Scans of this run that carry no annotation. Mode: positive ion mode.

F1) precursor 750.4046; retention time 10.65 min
134.9972[4%]|216.9200[5%]|226.9510[6%]|
270.9713[2%]|693.3475[4%]|694.3615[2%]|
709.2202[4%]|709.3761[100%]|710.3792[49%]|
711.3763[54%]|712.3770[16%]|713.3817[3%]|
750.3983[3%]

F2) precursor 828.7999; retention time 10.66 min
158.9620[49%]|200.9534[18%]|216.9224[42%]|
218.9189[24%]|226.9489[100%]|227.9586[9%]|
270.9639[12%]|294.9342[9%]|352.8458[12%]|
352.8796[17%]|352.9013[18%]|354.8757[11%]|
362.9284[22%]|420.8574[15%]|422.8903[13%]|
430.9185[14%]|488.8622[10%]|649.4653[9%]

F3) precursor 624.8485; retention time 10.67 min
158.9633[20%]|216.9221[37%]|218.9219[10%]|
226.9514[40%]|227.9519[5%]|287.9480[4%]|
393.9786[6%]|415.9836[5%]|455.9633[6%]|
477.9996[6%]|478.9899[4%]|539.9982[16%]|
541.0037[4%]|558.0078[9%]|621.7806[5%]|
621.9069[5%]|622.0293[100%]|623.0328[17%]

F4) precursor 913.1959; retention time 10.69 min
146.9782[7%]|158.9635[15%]|216.9201[12%]|
226.9029[7%]|226.9514[58%]|256.9750[6%]|
311.0101[9%]|336.9273[10%]|355.0645[10%]|
362.9248[22%]|371.0877[8%]|430.9194[12%]|
431.0875[8%]|504.9384[6%]|597.4794[9%]|
780.5505[13%]|781.5407[7%]|913.1823[100%]

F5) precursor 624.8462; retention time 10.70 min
158.9633[25%]|176.0634[7%]|200.9484[8%]|
216.9225[28%]|218.9205[15%]|226.9507[76%]|
227.9544[4%]|351.9511[5%]|393.9408[4%]|
455.9762[4%]|475.9820[12%]|477.9963[5%]|
539.9605[4%]|540.0148[24%]|540.9734[4%]|
559.0082[4%]|622.0306[100%]|623.0258[20%]

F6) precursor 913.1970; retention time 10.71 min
158.9613[15%]|176.0703[8%]|216.9264[11%]|
226.9501[36%]|241.0703[6%]|243.9417[7%]|
297.0832[6%]|298.0268[9%]|352.8986[12%]|
355.0712[15%]|357.0674[7%]|359.0142[8%]|
362.9211[13%]|372.0924[7%]|597.4965[6%]|
721.4886[6%]|780.5391[6%]|913.1992[100%]

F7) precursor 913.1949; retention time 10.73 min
158.9651[8%]|162.0510[3%]|200.9607[2%]|
216.9241[3%]|223.0620[3%]|226.9522[14%]|
270.9636[2%]|352.8908[2%]|355.0468[3%]|
355.0748[5%]|356.0581[4%]|357.0607[5%]|
358.0697[3%]|362.9109[3%]|375.0893[2%]|
721.4619[3%]|780.5586[5%]|913.1973[100%]

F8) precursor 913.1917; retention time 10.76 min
146.9834[5%]|158.9669[8%]|200.9547[7%]|
216.9214[9%]|226.9523[32%]|298.0233[9%]|
299.0529[4%]|300.0541[3%]|352.8783[5%]|
355.0717[7%]|356.0701[7%]|357.0782[5%]|
362.9299[11%]|372.0995[4%]|430.9193[5%]|
472.9148[5%]|721.4844[3%]|913.1956[100%]

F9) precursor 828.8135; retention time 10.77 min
146.9772[12%]|158.9573[10%]|200.9583[8%]|
216.8524[7%]|216.9182[46%]|218.9241[17%]|
226.9076[13%]|226.9488[100%]|282.9694[8%]|
310.8760[7%]|352.8945[43%]|354.8957[17%]|
362.9169[17%]|420.8832[23%]|422.8811[8%]|
430.9044[12%]|488.8649[9%]|649.5120[11%]

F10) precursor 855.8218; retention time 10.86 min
135.0010[9%]|158.9615[28%]|176.0670[19%]|
226.9478[100%]|243.9341[15%]|294.9397[15%]|
312.0367[8%]|362.9186[12%]|379.9047[11%]|
382.0285[7%]|404.9076[7%]|430.9129[14%]|
447.8286[7%]|515.8942[8%]|566.8734[7%]|
673.5114[11%]|674.5029[7%]|798.4933[7%]

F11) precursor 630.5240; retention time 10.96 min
152.1469[6%]|158.9602[46%]|162.0583[6%]|
176.0639[6%]|200.9573[11%]|216.9104[8%]|
226.9496[100%]|289.8838[6%]|292.8943[5%]|
362.9255[6%]|427.2012[6%]|464.3363[8%]|
518.3934[7%]|574.4603[62%]|575.4389[15%]|
575.4747[24%]|630.5249[13%]

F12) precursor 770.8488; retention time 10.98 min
158.9621[18%]|184.0775[3%]|226.9506[100%]|
227.9560[4%]|294.9397[6%]|362.9248[11%]|
430.9081[5%]

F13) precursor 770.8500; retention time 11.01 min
158.9632[19%]|184.0663[2%]|226.9498[100%]|
227.9526[3%]|294.9353[7%]|362.9250[17%]|
430.9099[7%]

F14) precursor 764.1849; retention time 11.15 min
158.9639[31%]|176.0680[7%]|216.9203[28%]|
218.9170[18%]|225.0541[7%]|226.9489[100%]|
270.9848[10%]|294.9388[10%]|352.8974[9%]|
354.8853[11%]|357.1106[7%]|358.9584[7%]|
362.0032[6%]|362.8442[6%]|362.8928[10%]|
362.9248[8%]|422.8831[8%]|764.1876[26%]

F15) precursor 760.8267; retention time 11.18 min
158.9612[25%]|167.0519[12%]|176.0660[10%]|
184.0715[87%]|185.0712[8%]|216.9146[23%]|
218.9284[7%]|226.9489[100%]|239.0878[8%]|
294.9283[9%]|299.0562[17%]|300.0429[7%]|
300.0652[10%]|352.8936[21%]|359.0367[9%]|
362.9175[12%]|420.8955[7%]|422.8780[7%]

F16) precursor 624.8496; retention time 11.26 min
135.0046[12%]|147.0055[8%]|158.9636[28%]|
216.9235[33%]|218.9207[15%]|226.9502[41%]|
228.9510[6%]|287.9471[6%]|291.9332[6%]|
373.9504[6%]|413.9653[6%]|415.9731[13%]|
478.0151[7%]|540.0045[23%]|558.0067[10%]|
622.0222[100%]|622.5663[7%]|623.0355[22%]

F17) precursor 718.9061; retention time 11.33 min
158.9621[30%]|174.9398[8%]|175.0329[9%]|
176.0668[30%]|200.9562[15%]|223.9601[10%]|
226.9000[7%]|226.9500[100%]|243.9429[32%]|
257.0023[6%]|294.9450[10%]|311.0120[8%]|
311.9938[7%]|312.0299[12%]|313.0287[9%]|
362.9199[8%]|379.9213[8%]|447.8956[7%]

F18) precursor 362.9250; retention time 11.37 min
115.9586[6%]|158.9639[100%]|160.0419[5%]|
162.0462[10%]|167.9915[9%]|226.9472[18%]|
360.3673[7%]|361.1416[8%]|361.2272[6%]|
361.3371[6%]

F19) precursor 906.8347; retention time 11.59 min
158.9665[6%]|226.9516[100%]|227.9578[4%]|
270.9703[2%]|294.9393[14%]|298.0258[3%]|
312.0400[2%]|355.0702[3%]|362.9224[28%]|
363.9346[2%]|430.8635[6%]|430.9110[17%]|
431.9168[2%]|498.8434[2%]|498.9148[7%]|
566.8728[2%]|634.8819[4%]|702.8624[2%]

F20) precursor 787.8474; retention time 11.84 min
135.0021[14%]|158.9643[26%]|175.0383[10%]|
176.0688[12%]|184.0735[43%]|226.9502[100%]|
227.9505[12%]|243.9431[38%]|272.9742[9%]|
294.9353[12%]|311.9941[8%]|312.0397[19%]|
312.9769[11%]|362.9226[15%]|379.9275[14%]|
447.8737[9%]|447.9116[11%]|496.9235[8%]

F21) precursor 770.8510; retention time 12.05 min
158.9626[18%]|184.0721[3%]|218.9217[2%]|
226.9509[100%]|227.9547[3%]|294.9326[8%]|
362.9212[21%]|363.9238[2%]|430.8964[5%]

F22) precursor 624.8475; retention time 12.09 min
135.0023[8%]|158.9626[35%]|200.9491[13%]|
216.9223[58%]|217.0889[6%]|218.9184[15%]|
226.9515[65%]|286.9855[5%]|343.9930[6%]|
393.9749[8%]|415.9803[7%]|455.9670[6%]|
475.9970[11%]|477.9570[6%]|540.0049[16%]|
622.0251[100%]|622.9590[8%]|623.0280[27%]

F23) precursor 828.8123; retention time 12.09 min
146.9780[15%]|158.9566[19%]|200.9404[12%]|
216.9229[64%]|218.9183[36%]|226.9473[100%]|
227.9603[11%]|270.9732[15%]|294.9316[12%]|
352.8990[37%]|362.9211[11%]|420.8662[18%]|
420.8881[21%]|430.9063[11%]|488.8716[19%]|
490.8582[10%]|498.8996[9%]|649.5178[11%]

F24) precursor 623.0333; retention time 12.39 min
289.9415[11%]|290.9276[10%]|291.9374[7%]|
331.9449[17%]|351.9642[9%]|373.9634[7%]|
393.9689[26%]|395.9685[7%]|413.9775[16%]|
415.9700[17%]|455.9878[28%]|457.9864[9%]|
475.9864[26%]|477.9873[46%]|540.0045[98%]|
541.0067[11%]|558.0151[37%]|623.0305[100%]

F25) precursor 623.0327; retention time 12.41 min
292.9246[7%]|329.9571[6%]|331.9560[14%]|
351.9591[9%]|352.9433[6%]|393.9753[27%]|
413.9785[13%]|415.9734[19%]|455.9840[22%]|
457.9806[10%]|475.9957[30%]|477.9807[36%]|
539.9003[8%]|540.0040[97%]|541.0090[9%]|
558.0159[34%]|559.0235[7%]|623.0339[100%]

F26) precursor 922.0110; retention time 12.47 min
288.9185[3%]|301.0684[3%]|301.1301[16%]|
302.1406[4%]|789.9965[4%]|894.5366[4%]|
922.0158[100%]

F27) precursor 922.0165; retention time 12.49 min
226.9522[4%]|301.1262[13%]|302.1524[8%]|
622.0189[4%]|678.0273[4%]|904.2676[4%]|
922.0203[100%]

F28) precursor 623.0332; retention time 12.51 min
289.9407[9%]|331.9517[13%]|333.9524[7%]|
351.9615[12%]|353.9585[7%]|373.9639[6%]|
393.9704[25%]|413.9745[19%]|415.9720[20%]|
416.9644[6%]|455.9891[23%]|457.9843[7%]|
475.9972[27%]|477.9892[42%]|540.0056[99%]|
541.0081[16%]|558.0166[32%]|623.0359[100%]

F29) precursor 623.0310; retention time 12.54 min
287.9438[7%]|289.9429[7%]|290.9241[6%]|
331.9550[13%]|351.9590[12%]|352.9479[6%]|
353.9585[6%]|393.9702[26%]|413.9756[17%]|
415.9721[16%]|455.9866[22%]|457.9866[6%]|
475.9923[26%]|477.9898[42%]|540.0047[100%]|
541.0067[13%]|558.0178[37%]|623.0319[97%]

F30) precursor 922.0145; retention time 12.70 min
178.9777[2%]|301.0787[3%]|301.1392[17%]|
302.1096[2%]|302.1436[4%]|444.7642[2%]|
470.8776[2%]|565.9445[2%]|603.0307[2%]|
621.9861[2%]|622.0331[3%]|623.0041[2%]|
644.0353[2%]|677.9721[3%]|729.9080[2%]|
789.9260[2%]|789.9963[4%]|922.0150[100%]

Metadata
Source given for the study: animalia
Instrument: maXis
Preparation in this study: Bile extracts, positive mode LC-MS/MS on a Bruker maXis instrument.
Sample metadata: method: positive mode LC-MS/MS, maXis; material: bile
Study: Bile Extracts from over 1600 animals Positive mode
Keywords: Bile Acids, Animals, Bile Salts
